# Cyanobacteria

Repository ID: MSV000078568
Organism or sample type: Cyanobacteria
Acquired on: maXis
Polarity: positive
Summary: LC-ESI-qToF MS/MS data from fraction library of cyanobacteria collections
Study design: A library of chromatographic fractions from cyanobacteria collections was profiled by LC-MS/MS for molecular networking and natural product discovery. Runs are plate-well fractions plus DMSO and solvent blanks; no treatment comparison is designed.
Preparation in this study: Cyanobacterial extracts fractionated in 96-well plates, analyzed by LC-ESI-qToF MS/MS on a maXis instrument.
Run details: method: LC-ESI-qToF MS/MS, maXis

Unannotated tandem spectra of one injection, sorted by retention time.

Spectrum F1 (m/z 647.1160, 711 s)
177.057 26 / 195.066 38 / 213.075 100 / 231.092 21 / 253.069 24 / 300.989 24 / 335.238 24 / 365.185 28 / 374.277 21 / 417.258 40 / 418.269 23 / 423.203 50 / 423.804 23 / 430.916 21 / 442.944 24 / 460.343 83 / 461.339 40 / 463.012 24 / 535.320 59 / 536.328 33 / 537.342 50 / 538.349 29 / 590.457 27 / 628.537 27 / 643.492 24 / 644.496 38 / 645.383 28 / 645.519 23

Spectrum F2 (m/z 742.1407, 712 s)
96.094 18 / 162.095 17 / 177.096 28 / 197.977 27 / 205.086 20 / 223.102 29 / 226.952 53 / 233.078 33 / 251.092 100 / 255.315 17 / 265.955 17 / 268.308 21 / 269.102 51 / 404.190 20 / 463.235 18 / 518.270 19 / 532.477 17 / 551.519 19 / 574.328 27 / 575.351 22 / 630.399 33 / 676.610 19 / 684.519 26 / 687.472 30 / 694.540 23 / 735.805 21 / 738.503 31 / 739.687 33

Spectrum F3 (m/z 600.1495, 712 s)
94.066 4 / 133.993 4 / 145.813 5 / 158.963 4 / 161.083 4 / 219.172 4 / 226.951 4 / 255.987 4 / 273.247 4 / 399.001 4 / 433.156 4 / 461.160 4 / 463.214 4 / 530.526 4 / 532.471 100 / 532.550 4 / 533.477 36 / 534.482 12 / 535.544 4 / 540.470 4 / 596.664 5 / 597.345 4 / 597.388 5 / 598.284 4 / 598.321 5 / 598.390 4 / 598.427 7 / 598.540 4

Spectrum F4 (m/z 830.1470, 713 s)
172.092 22 / 243.952 19 / 259.104 19 / 279.104 22 / 288.166 72 / 295.119 31 / 316.159 28 / 325.095 21 / 334.168 60 / 335.172 24 / 362.937 23 / 441.300 21 / 510.252 19 / 568.360 29 / 592.399 19 / 607.351 25 / 658.428 39 / 703.897 21 / 710.560 49 / 711.542 23 / 718.449 28 / 719.454 25 / 768.549 22 / 770.562 34 / 771.560 23 / 826.550 20 / 827.590 20 / 828.559 100

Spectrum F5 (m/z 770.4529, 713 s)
121.065 13 / 134.028 15 / 226.953 100 / 251.098 15 / 260.930 14 / 311.156 13 / 325.095 14 / 336.935 14 / 362.927 39 / 382.228 13 / 430.923 39 / 463.298 13 / 463.347 13 / 494.570 12 / 498.907 33 / 544.267 26 / 566.889 20 / 578.688 14 / 634.868 37 / 699.811 13 / 703.521 30 / 709.707 15 / 735.509 15 / 767.521 39 / 767.634 14 / 767.746 13 / 768.430 14 / 768.524 34

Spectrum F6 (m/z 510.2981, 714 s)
208.207 8 / 209.210 4 / 236.238 19 / 252.269 3 / 256.267 5 / 257.267 4 / 258.279 3 / 264.270 47 / 265.273 8 / 282.279 7 / 282.318 3 / 284.296 6 / 474.467 6 / 475.471 5 / 492.479 47 / 492.549 6 / 493.481 17 / 494.483 6 / 507.325 10 / 507.811 5 / 508.332 5 / 508.546 100

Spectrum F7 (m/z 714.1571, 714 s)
122.099 9 / 174.084 10 / 220.027 9 / 222.114 8 / 226.950 20 / 273.089 9 / 350.710 8 / 376.284 8 / 386.878 9 / 406.257 9 / 456.866 8 / 460.341 79 / 461.343 28 / 578.937 11 / 616.520 8 / 628.522 13 / 629.547 10 / 643.499 9 / 645.580 8 / 646.539 100 / 647.541 39 / 648.544 17 / 649.468 12 / 709.510 9 / 711.356 8 / 711.431 20 / 711.568 8 / 712.453 24

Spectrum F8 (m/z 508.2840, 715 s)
209.211 16 / 226.954 13 / 236.237 16 / 237.247 13 / 242.288 13 / 243.942 13 / 254.287 40 / 255.289 17 / 256.262 90 / 257.268 27 / 258.283 18 / 264.269 100 / 265.266 13 / 282.290 14 / 282.314 55 / 284.294 66 / 285.302 18 / 326.391 14 / 352.396 13 / 435.232 15 / 441.298 13 / 449.198 15 / 492.478 81 / 492.537 23 / 492.544 15 / 493.479 30 / 493.556 15 / 506.563 17

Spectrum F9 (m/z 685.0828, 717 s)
189.811 6 / 205.962 7 / 226.955 11 / 298.284 6 / 359.262 7 / 418.298 6 / 422.015 7 / 438.246 7 / 438.961 6 / 447.904 6 / 464.207 7 / 467.540 6 / 493.216 6 / 494.571 9 / 495.273 6 / 496.266 10 / 498.278 6 / 563.435 6 / 566.898 7 / 621.376 7 / 624.078 6 / 625.370 6 / 625.431 7 / 681.429 6 / 682.579 9 / 682.709 6 / 683.433 100 / 683.553 9

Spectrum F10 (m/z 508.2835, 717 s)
102.088 23 / 109.100 19 / 236.240 18 / 242.254 18 / 252.266 17 / 254.285 68 / 256.263 100 / 257.261 27 / 258.271 23 / 264.270 27 / 270.314 33 / 282.317 40 / 283.322 19 / 284.295 54 / 323.818 19 / 340.355 22 / 437.235 31 / 438.239 17 / 439.248 16 / 441.294 32 / 442.290 19 / 492.479 22 / 492.565 40 / 493.556 26 / 505.306 17 / 505.513 29 / 506.419 22 / 506.532 23

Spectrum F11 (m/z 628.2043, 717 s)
122.098 84 / 150.068 17 / 150.143 19 / 264.268 100 / 265.272 38 / 266.277 23 / 282.276 26 / 371.147 17 / 408.347 19 / 412.324 19 / 420.882 18 / 491.831 19 / 554.526 28 / 556.554 18 / 558.482 84 / 559.487 32 / 572.538 27 / 573.547 19 / 589.557 20 / 606.543 31 / 607.556 21 / 610.513 31 / 624.389 31 / 625.341 20 / 625.404 23 / 626.381 30 / 626.469 21 / 626.538 19

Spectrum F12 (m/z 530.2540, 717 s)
158.964 46 / 214.084 30 / 215.101 27 / 226.954 100 / 268.963 34 / 302.143 33 / 322.351 30 / 328.916 28 / 341.367 34 / 342.256 32 / 363.917 33 / 381.241 30 / 394.209 29 / 396.238 35 / 397.229 32 / 435.025 31 / 440.183 29 / 463.275 45 / 474.442 33 / 498.467 32 / 514.472 28 / 526.472 27 / 526.559 29 / 527.294 45 / 527.357 32 / 527.554 54 / 527.604 29 / 528.302 27

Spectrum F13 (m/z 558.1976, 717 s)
129.987 17 / 167.050 20 / 218.045 22 / 226.950 17 / 247.098 20 / 264.277 17 / 268.301 17 / 279.256 20 / 280.302 21 / 283.265 18 / 287.130 17 / 289.137 22 / 387.379 17 / 395.715 19 / 419.247 25 / 487.330 19 / 491.469 19 / 509.547 31 / 510.545 19 / 516.510 17 / 539.548 21 / 546.914 25 / 554.598 33 / 554.869 17 / 555.315 29 / 556.325 17 / 556.467 100 / 556.521 23

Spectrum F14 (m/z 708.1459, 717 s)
173.086 6 / 198.053 5 / 198.185 5 / 226.954 7 / 272.191 5 / 340.682 5 / 364.077 6 / 365.023 5 / 383.148 12 / 439.202 34 / 440.208 11 / 486.219 5 / 495.267 100 / 496.270 49 / 497.194 6 / 497.271 9 / 551.328 37 / 552.332 18 / 553.343 7 / 607.394 9 / 608.393 13 / 609.392 8 / 663.452 60 / 664.457 39 / 665.455 10 / 704.514 7 / 706.476 6 / 706.600 5

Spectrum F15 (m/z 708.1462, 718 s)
158.967 4 / 283.138 3 / 347.263 3 / 364.189 4 / 371.167 4 / 383.141 3 / 430.911 5 / 439.203 17 / 440.208 6 / 495.266 100 / 496.063 3 / 496.268 19 / 497.280 8 / 551.326 47 / 552.334 22 / 553.335 5 / 607.392 17 / 608.396 11 / 639.408 3 / 663.451 65 / 664.456 22 / 665.460 9 / 666.447 3 / 705.507 4 / 705.588 5

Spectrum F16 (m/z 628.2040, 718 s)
122.096 53 / 217.105 22 / 220.059 21 / 223.028 20 / 226.952 38 / 250.252 20 / 264.271 100 / 283.318 37 / 287.133 21 / 291.269 29 / 363.177 20 / 410.357 32 / 411.367 22 / 471.365 22 / 508.539 26 / 515.461 20 / 556.475 22 / 557.468 56 / 558.481 99 / 559.486 51 / 572.533 29 / 573.540 20 / 606.543 33 / 624.555 21 / 624.657 23 / 625.395 35 / 625.939 22 / 626.569 30

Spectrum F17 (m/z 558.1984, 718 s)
130.160 6 / 136.033 6 / 150.129 6 / 165.017 6 / 221.980 7 / 243.122 6 / 270.984 6 / 284.293 11 / 311.320 9 / 417.245 6 / 465.052 6 / 482.133 8 / 493.436 6 / 509.545 11 / 510.548 13 / 511.546 6 / 512.519 6 / 515.327 8 / 517.523 7 / 520.547 6 / 538.453 6 / 543.452 7 / 554.373 6 / 555.311 11 / 555.441 19 / 556.312 7 / 556.470 100 / 556.528 23

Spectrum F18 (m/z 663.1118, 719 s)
130.989 9 / 133.101 10 / 158.965 9 / 184.886 14 / 226.953 11 / 278.283 9 / 288.193 8 / 297.168 9 / 307.117 12 / 362.925 24 / 379.914 13 / 383.139 24 / 384.141 10 / 439.203 38 / 440.205 17 / 495.265 100 / 496.270 32 / 498.282 9 / 551.332 12 / 556.464 10 / 607.388 22 / 608.389 10 / 616.534 9 / 659.489 9 / 659.559 16 / 660.561 21 / 661.458 18 / 661.563 20

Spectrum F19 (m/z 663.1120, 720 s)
150.132 7 / 158.964 10 / 161.064 7 / 226.949 18 / 311.289 7 / 327.077 8 / 362.932 17 / 383.143 18 / 383.219 6 / 430.917 8 / 439.204 70 / 440.206 18 / 495.267 100 / 496.270 27 / 497.273 9 / 524.833 8 / 549.345 10 / 550.338 13 / 551.326 27 / 552.326 8 / 607.391 36 / 608.396 12 / 623.557 6 / 659.568 7 / 660.482 6 / 660.559 17 / 661.463 70 / 661.556 13

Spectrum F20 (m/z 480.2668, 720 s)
209.053 47 / 214.195 54 / 214.265 46 / 218.827 38 / 220.148 51 / 226.906 36 / 228.231 69 / 229.241 37 / 242.260 53 / 243.116 51 / 256.264 100 / 257.278 40 / 258.275 51 / 275.115 41 / 289.181 51 / 340.355 43 / 340.965 40 / 345.956 41 / 389.372 47 / 424.882 41 / 438.428 43 / 441.297 100 / 442.299 65 / 444.814 38 / 445.826 48 / 477.326 50 / 477.752 50 / 478.301 64

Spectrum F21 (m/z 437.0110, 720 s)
151.077 39 / 165.012 42 / 177.114 41 / 252.878 51 / 320.858 25 / 363.216 48 / 371.166 59 / 376.250 29 / 398.254 41 / 434.222 36 / 435.222 100 / 435.303 29 / 435.349 27

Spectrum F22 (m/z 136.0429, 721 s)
46.945 7 / 94.066 7 / 103.052 10 / 104.048 6 / 105.959 7 / 106.067 18 / 107.075 14 / 120.082 25 / 121.089 100 / 122.089 9 / 134.095 6

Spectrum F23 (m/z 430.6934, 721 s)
90.977 4 / 127.151 4 / 149.029 5 / 158.966 14 / 159.966 7 / 177.115 4 / 226.952 100 / 227.961 5 / 228.958 3 / 265.975 5 / 273.144 4 / 276.778 4 / 294.932 3 / 296.946 4 / 311.301 4 / 320.307 4 / 362.925 7 / 427.473 5 / 428.277 3 / 428.323 3 / 428.368 4 / 428.473 3

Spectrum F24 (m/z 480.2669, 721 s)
158.960 22 / 185.886 22 / 226.261 24 / 226.949 34 / 228.233 49 / 230.265 27 / 254.292 26 / 256.265 100 / 296.325 24 / 312.231 29 / 312.322 22 / 329.755 22 / 332.238 24 / 343.115 22 / 351.706 23 / 352.886 20 / 368.385 22 / 376.315 20 / 413.259 25 / 436.509 25 / 441.293 80 / 442.299 23 / 465.527 30 / 467.365 22 / 476.800 26 / 477.171 22 / 477.320 42 / 478.209 23

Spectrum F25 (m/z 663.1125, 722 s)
151.074 3 / 179.069 6 / 225.077 5 / 376.283 3 / 383.140 9 / 438.216 4 / 439.201 35 / 440.205 7 / 441.205 4 / 495.264 48 / 496.265 23 / 497.275 3 / 549.334 14 / 550.339 4 / 551.325 9 / 552.332 3 / 607.388 19 / 608.394 9 / 660.551 8 / 661.461 100 / 661.547 4

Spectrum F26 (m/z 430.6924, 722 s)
158.965 26 / 160.036 10 / 226.951 100 / 227.953 10 / 228.952 7 / 261.131 8 / 263.872 7 / 294.940 10 / 318.869 8 / 343.165 8 / 361.298 11 / 415.258 6 / 429.163 6

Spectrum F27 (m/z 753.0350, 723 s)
94.065 9 / 95.072 4 / 160.969 5 / 226.951 9 / 227.073 4 / 243.121 4 / 252.103 4 / 286.243 4 / 326.951 4 / 419.247 7 / 430.914 5 / 455.317 5 / 498.939 4 / 529.310 5 / 682.598 4 / 683.412 9 / 684.256 4 / 684.466 4 / 685.432 100 / 686.435 33 / 687.437 5 / 710.367 4 / 726.460 4 / 749.394 4 / 749.520 4 / 750.545 6 / 751.477 4 / 751.526 8

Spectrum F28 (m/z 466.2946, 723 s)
141.130 30 / 147.997 27 / 158.960 25 / 184.886 28 / 185.078 38 / 215.104 34 / 226.946 28 / 228.238 27 / 242.285 27 / 256.275 31 / 259.913 22 / 265.964 84 / 282.829 26 / 294.940 41 / 400.193 27 / 427.321 27 / 447.254 38 / 463.211 29 / 463.286 48 / 463.776 100 / 464.273 36 / 464.305 75 / 464.424 24 / 464.521 59

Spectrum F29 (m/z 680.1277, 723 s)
158.965 4 / 226.081 3 / 226.958 4 / 327.066 3 / 331.179 4 / 383.144 6 / 419.226 3 / 439.202 34 / 440.207 15 / 495.264 84 / 496.267 25 / 497.272 4 / 551.325 33 / 552.328 17 / 553.316 4 / 597.352 3 / 605.003 3 / 607.381 12 / 608.390 11 / 613.319 4 / 613.500 3 / 663.451 100 / 663.590 3 / 664.450 43 / 665.454 17 / 677.417 6 / 677.482 4 / 678.431 5

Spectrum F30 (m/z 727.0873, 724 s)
685.435 100 / 686.437 42 / 687.441 10

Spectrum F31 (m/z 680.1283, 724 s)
182.131 4 / 183.072 5 / 209.196 4 / 225.085 5 / 226.958 6 / 265.962 5 / 383.140 11 / 409.298 4 / 430.910 6 / 439.202 34 / 440.202 16 / 467.344 5 / 495.265 82 / 496.266 20 / 497.267 6 / 502.382 5 / 515.899 4 / 551.327 35 / 552.330 13 / 607.390 12 / 608.388 16 / 650.848 4 / 663.450 100 / 664.451 60 / 665.456 12 / 666.447 4 / 677.482 8 / 678.439 6

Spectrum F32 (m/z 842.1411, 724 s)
178.164 15 / 183.061 27 / 226.952 100 / 265.959 16 / 282.150 23 / 300.161 23 / 301.133 16 / 310.142 14 / 318.167 33 / 319.170 17 / 328.150 39 / 346.166 39 / 347.165 18 / 362.923 25 / 430.914 17 / 527.348 13 / 537.915 15 / 566.885 25 / 610.410 24 / 670.432 14 / 702.866 24 / 730.439 28 / 771.491 14 / 772.457 14 / 782.546 32 / 783.572 19 / 784.581 14 / 840.618 16

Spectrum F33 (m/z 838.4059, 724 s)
122.099 8 / 171.090 5 / 173.078 100 / 174.083 11 / 175.121 10 / 176.142 6 / 226.952 54 / 294.939 6 / 300.154 7 / 309.140 5 / 318.166 13 / 328.151 6 / 346.164 9 / 362.922 8 / 394.015 5 / 430.911 17 / 443.307 6 / 476.304 6 / 494.593 5 / 498.892 6 / 566.882 20 / 605.905 5 / 634.871 7 / 670.433 5 / 671.146 5 / 702.862 15 / 771.406 5 / 782.546 8

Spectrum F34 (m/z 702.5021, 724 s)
136.049 16 / 158.965 17 / 159.976 10 / 224.179 11 / 226.952 58 / 227.958 11 / 264.138 11 / 265.962 10 / 306.207 10 / 335.204 12 / 362.926 22 / 402.314 12 / 430.914 100 / 431.920 10 / 486.383 15 / 495.265 28 / 498.905 17 / 565.489 13 / 591.426 16 / 607.385 15 / 663.446 13 / 685.441 21 / 698.488 10 / 699.314 14 / 699.484 13 / 699.538 15 / 699.560 20 / 700.583 61

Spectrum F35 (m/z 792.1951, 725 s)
122.094 10 / 125.113 8 / 130.159 100 / 134.104 8 / 136.113 13 / 137.080 8 / 150.130 22 / 207.137 10 / 218.109 8 / 224.140 8 / 226.951 12 / 312.132 9 / 337.036 9 / 362.919 8 / 436.994 8 / 438.252 8 / 463.277 18 / 463.783 11 / 487.927 10 / 488.389 8 / 508.553 10 / 509.546 12 / 658.512 9 / 658.579 8 / 661.487 8 / 727.459 14 / 789.432 10 / 789.895 10

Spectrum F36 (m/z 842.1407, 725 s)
122.099 13 / 158.969 18 / 176.146 30 / 226.952 56 / 265.960 16 / 272.163 15 / 300.157 39 / 300.959 14 / 318.173 27 / 328.154 17 / 329.155 14 / 346.167 100 / 347.165 34 / 362.929 34 / 430.908 28 / 566.892 44 / 610.413 33 / 634.886 13 / 670.435 14 / 671.446 14 / 702.852 32 / 722.519 24 / 730.447 14 / 772.483 20 / 782.555 45 / 783.552 36 / 838.562 14 / 840.377 13

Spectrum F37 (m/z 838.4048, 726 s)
122.103 10 / 158.965 17 / 173.080 100 / 175.122 16 / 226.953 73 / 249.098 13 / 272.163 13 / 300.159 22 / 306.166 11 / 318.172 15 / 328.156 15 / 329.170 10 / 346.168 17 / 362.928 16 / 369.203 10 / 430.919 33 / 498.295 14 / 566.889 32 / 634.877 12 / 670.421 24 / 671.437 19 / 685.454 11 / 700.584 25 / 702.868 34 / 730.441 11 / 771.468 24 / 772.495 12 / 782.555 28

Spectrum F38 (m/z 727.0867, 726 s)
661.467 6 / 685.436 100 / 686.440 48 / 687.444 13

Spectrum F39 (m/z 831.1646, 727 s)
122.097 24 / 158.959 23 / 173.079 46 / 185.065 24 / 207.095 22 / 217.196 28 / 226.949 100 / 235.170 22 / 260.110 28 / 265.958 23 / 272.119 24 / 287.134 24 / 289.157 22 / 387.195 23 / 406.301 26 / 419.296 25 / 422.878 27 / 431.793 23 / 458.130 23 / 467.321 23 / 601.398 25 / 607.357 37 / 638.907 22 / 661.470 26 / 720.449 35 / 827.630 28 / 828.555 29 / 829.512 36

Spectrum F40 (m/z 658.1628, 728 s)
133.066 11 / 135.004 10 / 151.079 13 / 151.132 10 / 161.060 13 / 179.069 16 / 189.056 24 / 207.066 60 / 225.076 100 / 226.076 8 / 243.082 15 / 355.210 10 / 376.283 11 / 377.193 24 / 434.252 19 / 454.163 9 / 467.333 9 / 489.319 54 / 544.367 9 / 546.375 38 / 547.379 16 / 549.335 36 / 590.516 8 / 601.442 67 / 602.447 25 / 656.360 9 / 656.488 23 / 656.554 43

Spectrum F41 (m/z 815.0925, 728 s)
104.064 8 / 135.115 8 / 136.109 9 / 150.128 100 / 151.130 18 / 156.041 10 / 158.969 8 / 172.073 9 / 173.077 13 / 226.950 21 / 268.959 9 / 279.236 11 / 297.223 8 / 306.186 10 / 327.222 8 / 338.953 8 / 379.913 8 / 383.268 16 / 414.926 8 / 432.968 9 / 487.246 9 / 661.461 18 / 661.590 9 / 678.897 9 / 687.375 8 / 741.531 9 / 812.495 10 / 813.493 9

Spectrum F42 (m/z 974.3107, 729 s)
158.965 28 / 191.047 12 / 226.952 88 / 227.962 12 / 260.116 11 / 294.939 18 / 315.105 12 / 336.233 12 / 362.925 45 / 466.532 100 / 467.540 62 / 469.285 11 / 469.552 12 / 471.235 11 / 494.562 67 / 495.564 15 / 506.019 13 / 508.544 33 / 510.550 11 / 550.405 12 / 566.890 44 / 700.582 14 / 702.862 18 / 770.837 19 / 775.485 11 / 903.570 14 / 972.635 12 / 972.692 16

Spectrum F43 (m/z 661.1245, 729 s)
150.127 10 / 161.059 7 / 179.070 16 / 181.089 8 / 207.067 37 / 208.066 8 / 225.077 86 / 226.079 13 / 227.080 9 / 320.860 7 / 335.295 9 / 377.193 13 / 416.242 7 / 436.261 6 / 437.218 10 / 489.320 33 / 490.314 11 / 546.378 26 / 547.380 12 / 548.377 13 / 549.343 20 / 550.338 12 / 552.341 7 / 601.441 19 / 602.448 9 / 658.366 7 / 658.502 100 / 659.504 66

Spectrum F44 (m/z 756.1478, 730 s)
106.068 18 / 122.097 35 / 226.952 39 / 230.152 23 / 231.086 15 / 246.142 16 / 256.136 27 / 277.261 16 / 302.141 44 / 317.175 17 / 320.149 100 / 321.149 39 / 321.184 16 / 322.151 20 / 337.183 15 / 362.925 31 / 430.904 22 / 451.280 16 / 472.269 18 / 473.276 17 / 584.390 40 / 585.401 32 / 644.410 30 / 645.420 18 / 680.709 16 / 696.512 66 / 753.511 15 / 754.550 23

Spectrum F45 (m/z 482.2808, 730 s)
158.099 4 / 243.945 5 / 254.284 10 / 256.264 11 / 258.280 6 / 282.321 4 / 286.313 4 / 317.259 3 / 324.377 3 / 347.260 3 / 413.445 3 / 441.298 16 / 442.299 4 / 442.328 3 / 443.298 5 / 464.516 5 / 478.548 4 / 479.271 3 / 480.512 100

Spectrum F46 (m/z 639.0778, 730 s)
108.084 31 / 130.159 27 / 136.112 28 / 151.030 32 / 159.003 29 / 161.058 27 / 225.078 47 / 264.125 28 / 265.961 35 / 272.865 32 / 282.325 26 / 283.276 41 / 284.268 26 / 284.294 27 / 301.210 28 / 328.148 34 / 333.324 27 / 336.201 32 / 337.274 27 / 362.920 100 / 363.936 28 / 480.510 26 / 500.992 27 / 569.315 35 / 570.480 28 / 572.484 31 / 575.360 30 / 637.531 81

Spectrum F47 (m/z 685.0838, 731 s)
47.902 8 / 150.134 7 / 151.133 8 / 153.131 7 / 161.056 6 / 199.111 6 / 200.947 7 / 207.068 7 / 209.081 6 / 225.077 14 / 226.953 17 / 243.116 7 / 245.092 6 / 340.301 6 / 355.221 6 / 396.905 7 / 431.116 7 / 456.331 6 / 467.351 7 / 493.908 7 / 494.568 11 / 546.479 9 / 613.342 8 / 614.363 10 / 663.432 7 / 682.558 10 / 683.433 100 / 683.558 9

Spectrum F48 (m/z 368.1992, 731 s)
107.083 69 / 116.108 98 / 167.015 78 / 188.998 84 / 197.984 100 / 233.984 66 / 252.882 62 / 256.261 69 / 297.821 64 / 298.309 71 / 299.190 76 / 300.965 79 / 301.186 83 / 303.155 84 / 322.345 76 / 333.713 62 / 350.264 60 / 353.178 64 / 366.139 66

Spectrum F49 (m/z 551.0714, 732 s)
221.157 7 / 242.930 7 / 243.955 7 / 254.284 8 / 256.267 7 / 257.272 8 / 260.238 8 / 262.257 7 / 265.961 14 / 271.080 8 / 282.316 11 / 284.299 10 / 312.326 7 / 338.350 8 / 425.217 9 / 481.254 9 / 482.271 12 / 482.532 7 / 492.552 29 / 493.550 17 / 508.544 100 / 509.548 26 / 510.546 10 / 530.492 10 / 548.354 8 / 548.508 14 / 548.577 7 / 549.500 9

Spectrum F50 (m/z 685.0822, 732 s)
135.101 6 / 176.061 6 / 208.087 6 / 226.954 16 / 294.935 10 / 309.984 5 / 344.036 8 / 362.926 8 / 376.245 5 / 379.926 5 / 413.161 6 / 430.915 9 / 442.521 7 / 466.548 5 / 467.333 7 / 498.905 7 / 499.211 7 / 500.987 5 / 546.487 11 / 558.434 6 / 566.889 6 / 595.322 6 / 611.415 6 / 655.004 7 / 682.407 9 / 682.624 7 / 683.433 100 / 683.556 7

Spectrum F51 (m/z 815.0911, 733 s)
150.129 100 / 151.140 31 / 158.965 49 / 166.069 26 / 226.952 85 / 227.127 24 / 243.949 29 / 256.142 30 / 263.162 25 / 270.972 25 / 305.198 25 / 362.924 36 / 377.229 24 / 379.910 24 / 430.911 24 / 472.910 28 / 474.334 28 / 521.274 26 / 535.265 27 / 540.302 27 / 615.042 29 / 651.123 26 / 661.463 38 / 704.472 36 / 753.235 25 / 756.029 24 / 812.555 37 / 813.464 25
